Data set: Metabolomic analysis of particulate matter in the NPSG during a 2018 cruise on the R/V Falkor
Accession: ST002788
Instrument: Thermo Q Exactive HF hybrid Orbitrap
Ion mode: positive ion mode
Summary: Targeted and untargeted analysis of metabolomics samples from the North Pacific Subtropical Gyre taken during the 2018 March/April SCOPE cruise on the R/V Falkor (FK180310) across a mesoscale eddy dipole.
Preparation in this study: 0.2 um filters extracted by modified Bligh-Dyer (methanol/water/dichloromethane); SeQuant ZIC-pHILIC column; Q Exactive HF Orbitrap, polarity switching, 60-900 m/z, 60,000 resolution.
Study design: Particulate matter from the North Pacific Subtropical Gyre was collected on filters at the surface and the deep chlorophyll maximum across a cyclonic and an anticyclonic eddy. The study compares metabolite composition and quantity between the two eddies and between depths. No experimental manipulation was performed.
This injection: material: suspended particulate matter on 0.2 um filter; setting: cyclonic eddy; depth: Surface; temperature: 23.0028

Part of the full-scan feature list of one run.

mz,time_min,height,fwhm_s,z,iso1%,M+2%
221.154,2.08,6.6e4,5,-,-,-
212.128,2.09,2.9e5,57,-,-,-
151.087,2.09,2.1e5,479,-,-,-
171.065,2.09,1.7e5,22,-,-,-
247.167,2.09,1.2e5,10,-,-,-
218.102,2.09,7.7e4,16,-,-,-
188.092,2.09,7.4e4,16,-,-,-
139.086,2.14,6.2e4,16,-,-,-
101.108,2.14,6.2e4,77,-,-,-
182.082,2.14,5.8e4,10,-,-,-
161.133,2.16,5.6e4,5,-,-,-
119.090,2.17,6.9e4,29,-,-,-
225.207,2.19,1.3e5,152,-,-,-
166.071,2.19,6.4e4,24,-,-,-
203.092,2.19,5.2e4,9,-,-,-
172.097,2.22,1.1e5,270,-,-,-
169.069,2.22,7.2e4,42,-,-,-
88.040,2.22,7.1e4,23,-,-,-
128.107,2.22,5.4e4,7,-,-,-
173.117,2.22,5.3e4,6,-,-,-
89.060,2.23,1.4e5,23,-,-,-
100.025,2.23,9.8e4,111,-,-,-
172.116,2.23,8.8e4,185,-,-,-
103.087,2.23,8.1e4,52,-,-,-
225.021,2.23,7.1e4,24,-,-,-
87.056,2.23,7.1e4,39,-,-,-
142.086,2.23,6.6e4,23,-,-,-
152.128,2.23,6.5e4,5,-,-,-
183.029,2.25,1.1e5,26,-,-,-
200.128,2.25,9.8e4,51,-,-,-
206.139,2.25,9.5e4,22,-,-,-
190.072,2.25,8.8e4,21,-,-,-
399.911,2.25,8.7e4,14,-,-,-
165.051,2.25,6.1e4,15,-,-,-
111.067,2.25,6.0e4,18,-,-,-
197.009,2.26,1.5e5,26,-,-,-
182.032,2.26,1.0e5,41,-,-,-
163.033,2.26,9.4e4,198,-,-,-
60.064,2.26,7.8e4,92,-,-,-
298.097,2.28,1.2e5,23,-,-,-
147.092,2.28,8.2e4,31,-,-,-
182.077,2.28,7.0e4,20,-,-,-
199.042,2.28,6.9e4,18,-,-,-
396.037,2.28,6.0e4,9,-,-,-
259.154,2.28,5.4e4,7,-,-,-
365.238,2.31,5.9e4,5,-,-,-
411.990,2.32,6.2e4,10,-,-,-
136.062,2.32,6.0e4,13,-,-,-
373.094,2.34,1.5e5,46,-,-,-
354.051,2.35,6.4e4,38,-,-,-
362.254,2.35,6.2e4,16,-,-,-
317.160,2.35,5.5e4,12,-,-,-
118.123,2.35,5.0e4,14,-,-,-
182.118,2.37,1.3e5,41,-,-,-
285.030,2.37,1.1e5,427,-,-,-
281.175,2.37,6.3e4,22,-,-,-
87.092,2.38,1.7e5,7,-,-,-
341.104,2.38,7.7e4,90,-,-,-
406.208,2.38,6.0e4,12,-,-,-
115.123,2.40,7.6e4,89,-,-,-
228.131,2.40,5.9e4,34,-,-,-
323.188,2.40,5.5e4,14,-,-,-
243.207,2.40,5.0e4,10,-,-,-
120.973,2.41,7.3e4,34,-,-,-
135.097,2.41,6.6e4,9,-,-,-
420.223,2.41,5.8e4,22,-,-,-
314.184,2.43,1.1e5,26,-,-,-
90.056,2.43,5.7e4,13,-,-,-
192.096,2.44,5.7e4,7,-,-,-
84.081,2.44,5.7e4,28,-,-,-
71.050,2.44,5.6e4,17,-,-,-
186.944,2.47,7.5e4,68,-,-,-
141.054,2.47,6.2e4,5,-,-,-
128.071,2.49,9.7e4,330,-,-,-
107.050,2.49,6.0e4,8,-,-,-
321.211,2.49,5.9e4,13,-,-,-
151.092,2.49,5.9e4,16,-,-,-
278.211,2.49,5.7e4,17,-,-,-
391.284,2.49,4.8e4,8,-,-,-
343.212,2.49,4.7e4,9,-,-,-
123.056,2.51,2.8e5,23,-,-,-
116.119,2.51,1.2e5,103,-,-,-
295.153,2.51,6.1e4,47,-,-,-
167.154,2.51,5.8e4,37,-,-,-
345.191,2.51,5.8e4,16,-,-,-
243.207,2.51,5.2e4,7,-,-,-
410.275,2.52,5.7e4,6,-,-,-
283.283,2.52,5.4e4,19,-,-,-
426.270,2.54,5.8e4,16,-,-,-
97.040,2.55,1.3e5,26,-,-,-
336.238,2.55,6.7e4,34,-,-,-
244.118,2.55,6.4e4,9,-,-,-
365.237,2.55,5.9e4,36,-,-,-
235.132,2.57,6.8e4,47,-,-,-
167.093,2.57,6.7e4,21,-,-,-
291.164,2.57,6.0e4,12,-,-,-
127.112,2.57,5.9e4,20,-,-,-
168.096,2.58,1.2e5,21,-,-,-
466.265,2.58,7.2e4,40,-,-,-
173.117,2.58,6.4e4,46,-,-,-
462.270,2.58,5.5e4,10,-,-,-
313.127,2.58,5.4e4,9,-,-,-
369.228,2.58,5.3e4,5,-,-,-
214.107,2.58,4.7e4,10,-,-,-
476.286,2.60,6.2e4,46,-,-,-
143.107,2.60,5.8e4,9,-,-,-
251.985,2.61,6.5e4,26,-,-,-
492.281,2.61,5.9e4,8,-,-,-
126.092,2.61,5.6e4,19,-,-,-
97.102,2.61,5.4e4,9,-,-,-
288.217,2.61,5.3e4,11,-,-,-
339.180,2.61,5.1e4,16,-,-,-
369.189,2.64,7.7e4,152,-,-,-
79.022,2.64,7.2e4,23,-,-,-
96.045,2.64,7.2e4,41,-,-,-
259.154,2.64,5.8e4,27,-,-,-
340.197,2.66,6.7e4,38,-,-,-
494.297,2.66,6.0e4,21,-,-,-
230.175,2.66,6.0e4,13,-,-,-
385.221,2.66,5.3e4,11,-,-,-
265.143,2.67,5.5e4,5,-,-,-
137.107,2.67,4.9e4,8,-,-,-
131.075,2.69,1.3e5,16,-,-,-
234.064,2.69,5.7e4,14,-,-,-
355.174,2.70,5.3e4,6,-,-,-
235.098,2.72,7.1e4,13,-,-,-
301.126,2.72,6.2e4,39,-,-,-
198.113,2.72,4.9e4,7,-,-,-
124.112,2.73,6.7e4,40,-,-,-
90.056,2.75,4.9e4,10,-,-,-
188.128,2.76,2.6e5,474,-,-,-
385.184,2.76,8.2e4,104,-,-,-
294.952,2.76,8.2e4,161,-,-,-
105.045,2.76,7.3e4,68,-,-,-
359.207,2.76,6.0e4,29,-,-,-
478.302,2.76,5.6e4,31,-,-,-
212.136,2.76,5.1e4,7,-,-,-
85.029,2.76,4.8e4,11,-,-,-
138.055,2.78,5.8e4,7,-,-,-
448.291,2.78,4.8e4,6,-,-,-
148.097,2.79,5.9e4,22,-,-,-
128.107,2.86,4.8e4,6,-,-,-
87.056,2.87,6.2e4,27,-,-,-
208.133,2.89,8.4e4,32,-,-,-
165.062,2.90,6.8e4,17,-,-,-
393.232,2.90,5.1e4,5,-,-,-
338.181,2.92,6.7e4,20,-,-,-
198.113,2.92,5.2e4,6,-,-,-
382.208,2.92,5.0e4,14,-,-,-
363.221,2.93,7.3e4,69,-,-,-
161.133,2.93,6.0e4,34,-,-,-
107.050,2.93,5.4e4,19,-,-,-
103.956,2.95,8.6e4,163,-,-,-
420.223,2.95,6.4e4,17,-,-,-
183.028,2.95,6.3e4,13,-,-,-
345.191,2.95,5.8e4,20,-,-,-
332.243,2.95,5.8e4,16,-,-,-
227.092,2.95,5.7e4,18,-,-,-
142.123,2.96,8.3e4,81,-,-,-
240.142,2.96,6.8e4,11,-,-,-
317.160,2.96,6.5e4,18,-,-,-
119.069,2.96,5.6e4,16,-,-,-
149.082,2.96,5.4e4,13,-,-,-
466.265,2.98,7.1e4,42,-,-,-
237.911,2.99,9.2e4,50,-,-,-
321.211,3.01,7.0e4,28,-,-,-
278.196,3.01,6.7e4,55,-,-,-
205.122,3.01,6.6e4,31,-,-,-
411.989,3.01,6.3e4,47,-,-,-
126.092,3.01,5.3e4,11,-,-,-
147.984,3.02,8.7e4,70,-,-,-
117.103,3.02,7.3e4,11,-,-,-
141.054,3.02,6.2e4,28,-,-,-
127.112,3.02,5.8e4,19,-,-,-
83.086,3.02,5.8e4,5,-,-,-
313.045,3.02,5.7e4,21,-,-,-
118.123,3.02,4.6e4,5,-,-,-
297.050,3.05,7.5e4,96,-,-,-
265.143,3.05,6.4e4,18,-,-,-
369.228,3.05,6.1e4,16,-,-,-
140.143,3.05,6.0e4,8,-,-,-
228.131,3.05,5.9e4,5,-,-,-
182.031,3.05,5.3e4,9,-,-,-
212.136,3.05,5.0e4,8,-,-,-
139.050,3.07,2.5e5,23,-,-,-
178.072,3.07,7.1e4,10,-,-,-
75.100,3.07,6.7e4,14,-,-,-
84.081,3.07,6.2e4,26,-,-,-
307.195,3.07,5.8e4,9,-,-,-
93.045,3.08,7.1e4,13,-,-,-
122.071,3.08,6.9e4,11,-,-,-
111.067,3.08,6.4e4,17,-,-,-
173.100,3.08,6.3e4,8,-,-,-
343.212,3.08,5.6e4,9,-,-,-
464.286,3.10,7.3e4,77,-,-,-
383.205,3.10,5.4e4,9,-,-,-
95.061,3.13,1.9e5,469,-,-,-
249.154,3.13,1.4e5,16,-,-,-
142.086,3.14,4.9e4,5,-,-,-
116.071,3.16,2.1e5,23,-,-,-
